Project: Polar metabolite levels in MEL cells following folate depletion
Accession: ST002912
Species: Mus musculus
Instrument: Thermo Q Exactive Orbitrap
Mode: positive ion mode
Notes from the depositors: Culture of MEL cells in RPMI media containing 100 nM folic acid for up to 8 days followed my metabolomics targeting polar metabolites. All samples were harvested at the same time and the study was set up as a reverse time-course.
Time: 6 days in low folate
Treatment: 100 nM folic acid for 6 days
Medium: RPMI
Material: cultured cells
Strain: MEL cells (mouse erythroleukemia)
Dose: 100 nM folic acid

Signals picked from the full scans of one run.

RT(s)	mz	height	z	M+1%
678	226.055	1.0e5	-	-
678	286.117	9.2e4	-	-
678	205.118	8.6e4	-	-
678	87.092	8.2e4	-	-
678	252.993	8.0e4	-	-
678	358.233	7.1e4	-	-
678	200.128	5.7e4	-	-
678	538.083	5.6e4	-	-
679	350.155	1.9e5	1	14
679	303.047	1.1e5	-	-
680	228.196	6.5e5	-	-
680	305.097	1.6e5	-	-
680	239.148	1.1e5	-	-
680	320.073	1.1e5	-	-
680	437.133	7.8e4	1	13
680	155.107	7.0e4	-	-
680	134.045	6.8e4	-	-
680	188.176	6.5e4	-	-
680	664.459	5.5e4	-	-
682	364.065	1.3e5	-	-
682	285.199	8.0e4	-	-
682	284.053	5.7e4	-	-
683	289.114	2.1e5	-	-
683	226.180	2.0e5	-	-
683	333.058	9.9e4	-	-
683	316.284	7.0e4	-	-
683	790.001	6.1e4	-	-
683	167.081	5.7e4	-	-
683	153.051	4.9e4	-	-
684	340.010	5.4e4	-	-
685	207.005	5.7e5	-	-
685	98.984	1.7e5	-	-
685	175.144	1.2e5	-	-
685	521.067	1.1e5	-	-
685	298.992	9.6e4	-	-
685	156.990	8.9e4	-	-
685	241.154	8.7e4	-	-
685	305.001	7.9e4	-	-
685	164.128	7.2e4	-	-
685	260.053	7.1e4	-	-
